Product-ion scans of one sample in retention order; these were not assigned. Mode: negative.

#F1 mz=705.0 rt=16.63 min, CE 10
705.0 100% | 511.2 64% | 585.2 53% | 664.9 48% | 624.9 38% | 480.9 31% | 684.9 30% | 520.9 30% | 580.9 23% | 644.9 21% | 393.0 21% | 584.9 21% | 388.9 20% | 564.9 19% | 325.0 18% | 501.0 18% | 435.0 17% | 359.0 16% | 561.0 16% | 377.4 15% | 432.9 15% | 460.9 15% | 534.9 15% | 397.0 15% | 645.1 14% | 503.0 14% | 604.9 14% | 407.0 13% | 540.9 13% | 572.9 13% | 391.0 13% | 578.8 13% | 492.9 12% | 369.1 12% | 375.0 12% | 450.9 12%

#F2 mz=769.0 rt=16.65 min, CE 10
768.9 100% | 500.9 52% | 648.9 47% | 524.9 40% | 708.9 39% | 628.9 38% | 544.9 31% | 668.9 29% | 564.9 29% | 608.9 28% | 643.0 28% | 504.9 27% | 329.0 26% | 368.9 25% | 748.9 25% | 425.0 25% | 532.9 24% | 455.0 24% | 333.0 23% | 584.9 22% | 423.0 21% | 688.8 21% | 446.9 21% | 728.9 20% | 475.0 19% | 582.9 18% | 580.9 18% | 380.9 17% | 508.9 17% | 448.9 16% | 405.0 16% | 461.1 15% | 548.9 15% | 549.9 15% | 498.9 14% | 534.9 14%

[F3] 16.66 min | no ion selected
805.4 100% | 778.8 96% | 791.3 48% | 717.5 33% | 731.4 28% | 746.2 22% | 358.8 21% | 765.0 20% | 648.0 12% | 399.0 11% | 833.0 10% | 561.6 8% | 314.9 7% | 706.1 6% | 379.1 6% | 887.0 6% | 322.9 5% | 384.9 5% | 419.7 5% | 463.4 5% | 676.8 4% | 701.1 4% | 769.6 4% | 798.8 4% | 438.8 4% | 534.6 2% | 750.7 2% | 338.0 2% | 388.0 2%

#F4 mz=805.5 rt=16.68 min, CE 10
745.4 100% | 255.2 34% | 481.3 21% | 281.2 18% | 507.2 14% | 480.2 12% | 805.7 10% | 506.2 10% | 256.3 10% | 281.5 7% | 282.2 7% | 459.9 6% | 805.9 6% | 497.9 5% | 357.1 4% | 414.9 4% | 520.9 4% | 254.2 3% | 488.4 3% | 302.1 3% | 255.5 2% | 744.9 1% | 409.0 1% | 502.9 1%

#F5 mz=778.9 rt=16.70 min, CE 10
255.3 100% | 718.4 49% | 480.2 41% | 594.9 23% | 518.9 16% | 778.8 13% | 719.0 11% | 698.8 10% | 738.8 10% | 632.8 9% | 679.0 9% | 444.9 8% | 549.0 8% | 413.0 7% | 459.0 7% | 255.6 7% | 329.1 7% | 484.9 7% | 502.9 7% | 659.0 7% | 521.0 6% | 779.1 6% | 369.1 6% | 373.1 5% | 388.9 5% | 495.0 5% | 638.9 5% | 719.3 5% | 299.0 5% | 535.0 5% | 463.9 4% | 475.0 4% | 488.9 4% | 500.9 4% | 547.0 4% | 327.0 4%

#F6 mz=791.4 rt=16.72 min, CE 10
731.4 100% | 493.3 83% | 492.3 58% | 255.2 37% | 475.2 20% | 745.4 16% | 474.2 14% | 404.2 11% | 567.0 11% | 644.9 11% | 256.3 11% | 424.9 10% | 446.9 10% | 478.9 9% | 670.9 9% | 322.1 9% | 730.9 8% | 340.1 8% | 355.0 7% | 456.9 7% | 422.9 7% | 547.9 7% | 546.9 6% | 451.0 6% | 505.0 6% | 610.9 6% | 710.9 6% | 419.2 5% | 428.0 5% | 528.8 5% | 540.1 5% | 642.9 5% | 516.9 5% | 527.9 5% | 604.9 5% | 655.0 5%

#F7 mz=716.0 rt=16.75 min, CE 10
715.9 100% | 655.9 56% | 716.3 46% | 695.9 36% | 385.9 34% | 451.9 32% | 471.9 31% | 635.9 31% | 470.0 27% | 489.9 27% | 476.0 26% | 555.9 26% | 549.9 26% | 511.9 25% | 376.0 23% | 419.0 23% | 491.9 23% | 611.9 23% | 499.9 21% | 551.9 21% | 384.2 20% | 445.0 19% | 281.2 17% | 439.9 17% | 452.2 17% | 576.0 17% | 328.0 16% | 430.0 16% | 595.9 15% | 627.9 15% | 501.9 15% | 515.9 15% | 389.9 14% | 397.0 14% | 423.0 14% | 588.0 14%

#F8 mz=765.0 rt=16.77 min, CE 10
764.9 100% | 684.9 82% | 580.9 66% | 601.0 66% | 744.9 61% | 452.9 54% | 561.0 52% | 399.0 51% | 645.0 51% | 704.9 51% | 510.9 49% | 538.9 44% | 255.2 43% | 501.0 43% | 664.8 43% | 540.8 41% | 490.9 39% | 517.0 39% | 431.1 36% | 467.1 36% | 450.9 34% | 444.9 31% | 448.2 31% | 472.9 31% | 578.9 31% | 605.0 31% | 624.9 31% | 427.0 30% | 466.2 30% | 317.0 28% | 636.9 28% | 351.0 26% | 481.0 26% | 556.9 26% | 577.0 26% | 621.1 26%

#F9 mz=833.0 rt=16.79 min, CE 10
772.5 100% | 309.3 70% | 773.4 34% | 832.9 30% | 281.2 28% | 628.9 18% | 508.3 16% | 792.9 12% | 283.3 10% | 520.8 10% | 384.9 9% | 487.0 9% | 509.4 8% | 648.9 8% | 772.9 8% | 586.8 8% | 812.9 7% | 346.9 7% | 582.9 7% | 652.9 7% | 528.9 7% | 371.0 6% | 470.9 6% | 541.0 6% | 624.8 6% | 483.1 6% | 498.9 6% | 557.2 6% | 714.9 6% | 512.9 6% | 542.9 6% | 515.0 5% | 667.0 5% | 608.9 5% | 490.2 4% | 589.0 4%

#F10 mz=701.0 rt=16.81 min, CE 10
476.9 100% | 496.9 73% | 377.1 61% | 485.0 58% | 392.9 52% | 451.0 52% | 620.9 51% | 700.8 47% | 516.9 46% | 363.0 42% | 580.9 38% | 640.9 37% | 601.0 35% | 504.0 34% | 557.0 33% | 351.1 32% | 408.1 32% | 537.0 32% | 494.9 29% | 511.0 29% | 436.9 28% | 680.9 28% | 541.0 27% | 512.9 26% | 470.9 24% | 472.9 24% | 339.1 23% | 380.8 23% | 475.0 23% | 434.9 22% | 416.9 20% | 533.0 20% | 331.0 19% | 701.0 19% | 396.0 18% | 401.1 18%

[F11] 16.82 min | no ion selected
778.8 100% | 806.1 83% | 746.0 50% | 791.0 43% | 718.7 40% | 700.8 21% | 339.2 17% | 398.9 14% | 321.9 12% | 358.8 11% | 764.9 9% | 334.8 9% | 730.2 7% | 733.6 7% | 304.3 7% | 558.0 6% | 667.2 5% | 347.2 5% | 379.2 5% | 386.5 5% | 464.4 5% | 829.7 3% | 418.8 2% | 406.5 2% | 542.8 2% | 773.2 2% | 492.3 1%

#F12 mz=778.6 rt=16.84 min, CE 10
718.4 100% | 255.3 83% | 480.2 24% | 658.9 15% | 778.9 11% | 462.3 9% | 678.8 8% | 509.0 6% | 738.8 6% | 409.9 6% | 471.3 6% | 614.8 5% | 719.1 5% | 469.0 5% | 411.0 5% | 571.1 5% | 574.9 5% | 778.5 5% | 331.3 4% | 602.8 4% | 480.4 4% | 305.0 3% | 595.0 3% | 470.9 3% | 529.0 3% | 555.0 3% | 638.9 3% | 474.9 2% | 558.8 2% | 408.9 1% | 416.9 1%

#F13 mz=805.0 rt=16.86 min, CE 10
745.4 100% | 281.2 74% | 255.2 72% | 744.4 64% | 573.0 57% | 605.0 53% | 395.0 51% | 521.0 51% | 565.0 45% | 501.0 42% | 513.0 38% | 493.0 34% | 580.8 34% | 619.0 34% | 664.9 34% | 805.0 34% | 506.2 32% | 541.0 30% | 464.9 26% | 620.9 26% | 429.0 23% | 469.9 23% | 471.0 23% | 480.4 23% | 505.0 21% | 534.9 21% | 684.9 21% | 303.1 19% | 374.9 19% | 448.9 19% | 646.9 19% | 624.9 17% | 334.9 15% | 441.1 15% | 600.9 15% | 391.1 13%

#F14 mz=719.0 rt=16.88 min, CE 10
718.9 100% | 598.9 55% | 698.9 54% | 385.0 45% | 514.9 44% | 494.9 41% | 471.0 39% | 678.9 39% | 475.0 34% | 355.1 33% | 532.9 32% | 534.9 31% | 639.0 31% | 578.9 27% | 555.0 25% | 351.0 24% | 552.9 24% | 381.0 22% | 480.0 22% | 315.0 22% | 618.9 21% | 542.8 20% | 574.9 20% | 490.9 19% | 506.9 19% | 519.0 19% | 396.9 18% | 458.9 18% | 492.9 18% | 719.4 18% | 390.9 18% | 392.9 18% | 472.9 18% | 407.6 17% | 478.9 17% | 513.0 17%

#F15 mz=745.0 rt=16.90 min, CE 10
744.9 100% | 704.9 56% | 540.9 52% | 547.0 47% | 462.9 43% | 500.9 43% | 619.0 41% | 685.0 39% | 389.0 38% | 460.9 34% | 561.0 34% | 580.9 34% | 395.0 32% | 428.9 32% | 513.0 32% | 558.9 32% | 303.0 31% | 624.9 31% | 644.9 31% | 471.0 28% | 529.0 27% | 584.9 27% | 556.9 25% | 414.9 24% | 452.9 24% | 724.9 24% | 382.9 23% | 417.1 23% | 488.9 23% | 598.9 23% | 397.0 22% | 315.0 22% | 379.0 21% | 432.9 21% | 305.0 20% | 365.0 19%

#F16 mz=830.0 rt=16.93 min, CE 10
769.5 100% | 770.5 58% | 498.0 18% | 580.0 15% | 474.0 15% | 769.9 14% | 585.8 13% | 643.7 13% | 281.2 13% | 829.8 12% | 809.9 12% | 450.9 10% | 307.3 10% | 506.2 10% | 518.0 10% | 586.1 9% | 749.8 9% | 479.8 9% | 545.0 9% | 365.4 8% | 452.0 8% | 649.8 8% | 810.0 8% | 830.1 8% | 460.0 7% | 466.0 7% | 525.9 7% | 402.9 7% | 425.9 7% | 502.0 7% | 559.9 7% | 608.0 7% | 669.9 7% | 729.9 7% | 513.8 6% | 562.0 6%

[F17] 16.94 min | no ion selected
778.8 100% | 805.6 56% | 358.9 30% | 791.1 28% | 717.6 22% | 764.5 16% | 730.8 14% | 746.3 14% | 420.8 13% | 320.2 12% | 384.2 11% | 340.9 10% | 742.0 8% | 537.0 8% | 407.9 7% | 314.5 6% | 581.2 6% | 387.8 5% | 573.4 5% | 613.1 5% | 399.0 4% | 750.8 4% | 434.0 3% | 543.0 3% | 492.5 2% | 705.0 2% | 661.7 1%

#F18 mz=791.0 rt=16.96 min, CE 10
492.3 100% | 731.5 35% | 730.9 31% | 730.4 27% | 403.2 24% | 255.2 23% | 710.9 22% | 607.0 19% | 461.0 16% | 343.0 15% | 496.9 14% | 392.9 13% | 474.3 12% | 526.9 12% | 790.9 10% | 564.9 10% | 338.9 10% | 383.0 10% | 513.0 9% | 630.8 9% | 493.2 8% | 487.0 8% | 466.3 8% | 524.9 8% | 255.6 7% | 404.3 7% | 472.9 7% | 405.0 6% | 566.9 6% | 490.9 6% | 523.0 6% | 551.1 6% | 437.0 6% | 444.9 6% | 493.5 6% | 421.1 5%

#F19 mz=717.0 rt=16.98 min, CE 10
716.9 100% | 696.9 33% | 465.0 32% | 433.0 30% | 493.0 28% | 452.9 27% | 384.9 27% | 636.9 26% | 536.9 26% | 281.2 25% | 321.0 23% | 448.9 23% | 592.9 23% | 389.1 22% | 468.9 22% | 509.0 21% | 513.1 21% | 313.1 20% | 351.0 20% | 576.9 20% | 612.8 20% | 409.0 19% | 472.9 19% | 553.0 19% | 616.9 18% | 550.9 16% | 676.9 16% | 317.0 15% | 365.0 15% | 364.0 15% | 481.0 14% | 323.0 14% | 373.1 14% | 632.9 14% | 657.0 14% | 395.9 13%

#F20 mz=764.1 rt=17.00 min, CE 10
466.3 100% | 438.1 53% | 704.4 52% | 255.3 39% | 763.9 33% | 531.9 30% | 563.6 30% | 465.2 27% | 540.0 25% | 703.8 25% | 377.2 19% | 579.9 19% | 335.0 18% | 462.1 18% | 475.9 18% | 764.3 16% | 506.0 15% | 664.9 15% | 663.9 14% | 241.2 13% | 513.9 13% | 612.1 13% | 717.4 13% | 347.0 10% | 353.0 10% | 357.9 10% | 419.9 10% | 451.9 10% | 497.8 10% | 575.8 10% | 412.2 9% | 445.9 8% | 599.9 8% | 603.9 8% | 699.8 8% | 723.8 8%

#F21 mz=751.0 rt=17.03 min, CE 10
750.9 100% | 455.0 47% | 303.2 43% | 437.1 34% | 457.0 32% | 321.1 30% | 606.9 30% | 331.2 29% | 387.0 29% | 379.0 28% | 332.9 26% | 459.0 26% | 397.0 23% | 449.0 23% | 710.9 23% | 469.0 23% | 489.0 22% | 520.9 22% | 566.9 22% | 546.9 21% | 528.9 20% | 565.3 20% | 691.4 20% | 419.3 19% | 432.9 19% | 464.3 19% | 584.8 19% | 464.8 18% | 532.8 18% | 501.0 17% | 502.9 17% | 255.3 16% | 491.0 16% | 579.5 16% | 690.9 16% | 751.3 16%

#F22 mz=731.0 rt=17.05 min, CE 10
506.9 100% | 418.9 86% | 374.9 81% | 393.0 81% | 563.0 80% | 690.8 78% | 349.0 59% | 458.9 58% | 533.0 56% | 432.9 53% | 526.9 53% | 710.9 53% | 730.9 53% | 437.9 51% | 586.9 51% | 399.0 47% | 651.0 47% | 407.0 44% | 606.9 44% | 712.9 41% | 731.4 41% | 321.0 37% | 371.0 37% | 415.0 37% | 438.9 37% | 460.9 37% | 524.9 37% | 630.9 37% | 181.0 36% | 502.9 36% | 333.0 34% | 345.1 34% | 357.0 32% | 394.9 32% | 479.0 32% | 531.0 32%

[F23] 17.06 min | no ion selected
761.0 100% | 717.2 52% | 806.4 43% | 358.7 31% | 460.0 31% | 778.2 31% | 537.0 27% | 508.3 21% | 378.4 18% | 353.8 13% | 365.8 10% | 442.6 10% | 387.0 9% | 422.0 7% | 701.8 7% | 398.0 6% | 419.0 6% | 302.7 4% | 672.7 4% | 690.5 3%

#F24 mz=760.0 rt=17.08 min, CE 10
409.2 100% | 391.2 99% | 673.3 59% | 419.2 27% | 153.0 22% | 437.2 22% | 417.2 20% | 255.2 17% | 281.3 11% | 760.4 10% | 435.2 8% | 283.2 6% | 437.7 4% | 389.1 4% | 253.3 3% | 407.2 2% | 417.6 2% | 435.4 2% | 391.7 2% | 407.4 2% | 408.0 2% | 355.9 1% | 153.4 1%

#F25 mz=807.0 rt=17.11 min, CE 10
454.9 100% | 450.9 99% | 464.9 94% | 409.2 90% | 325.1 83% | 313.0 81% | 321.1 81% | 255.3 80% | 493.0 68% | 558.8 68% | 806.9 67% | 468.9 65% | 514.9 65% | 391.1 64% | 435.0 64% | 343.0 62% | 417.0 62% | 499.0 62% | 748.5 59% | 410.9 58% | 623.0 57% | 329.0 55% | 513.9 55% | 531.0 54% | 743.0 54% | 788.9 54% | 361.0 51% | 323.0 49% | 518.9 49% | 534.9 49% | 720.3 49% | 317.0 48% | 579.0 48% | 407.0 46% | 415.0 45% | 663.0 45%

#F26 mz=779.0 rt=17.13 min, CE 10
419.0 100% | 550.9 100% | 305.0 93% | 315.1 73% | 373.0 68% | 758.8 68% | 760.5 66% | 369.0 61% | 437.0 59% | 520.8 59% | 739.0 56% | 422.9 54% | 403.0 51% | 436.0 51% | 738.5 51% | 358.9 49% | 446.9 49% | 458.9 49% | 758.5 49% | 531.0 44% | 449.0 41% | 486.9 41% | 534.9 41% | 761.0 41% | 452.9 39% | 560.7 39% | 348.9 37% | 384.9 37% | 394.9 37% | 467.0 37% | 481.0 37% | 658.9 37% | 740.5 37% | 325.0 34% | 430.9 34% | 502.8 34%

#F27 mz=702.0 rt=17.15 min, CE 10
681.5 100% | 663.6 57% | 701.9 34% | 474.0 27% | 683.6 26% | 699.5 24% | 664.6 17% | 665.6 15% | 682.5 15% | 361.0 14% | 355.7 13% | 366.0 13% | 437.9 12% | 661.6 12% | 503.8 11% | 442.1 10% | 454.0 10% | 684.5 10% | 412.2 10% | 433.9 10% | 437.2 10% | 532.0 10% | 283.2 10% | 334.0 10% | 299.9 9% | 431.0 9% | 555.8 9% | 517.9 8% | 498.0 8% | 533.9 8% | 645.8 8% | 302.0 7% | 332.1 7% | 394.0 7% | 585.7 7% | 152.9 7%

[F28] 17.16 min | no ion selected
441.5 100% | 573.8 47% | 778.9 44% | 761.2 41% | 357.4 38% | 349.2 31% | 464.0 31% | 591.6 31% | 338.7 25% | 422.8 22% | 648.6 19% | 515.2 12% | 318.5 6%

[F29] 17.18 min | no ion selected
358.6 100% | 403.1 45% | 384.6 42% | 506.7 29% | 719.0 26% | 427.2 23% | 762.9 23% | 432.9 19% | 439.4 19% | 699.0 13%

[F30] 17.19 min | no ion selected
386.0 100% | 321.5 33% | 358.7 33% | 508.6 33% | 315.5 11% | 338.5 11%

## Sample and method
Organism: Mus musculus
Mass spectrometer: ABI Sciex 5500 QTrap
Run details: material: embryonic eye lens; time: embryonic day 18.5; genotype: Gpx4 knockout; method: precursor scan 255, negative mode, C18; chromatography: Reversed phase; Thermo Accucore C18 (100 x 4.6mm, 2um); sample source: Eye lens tissue
Title: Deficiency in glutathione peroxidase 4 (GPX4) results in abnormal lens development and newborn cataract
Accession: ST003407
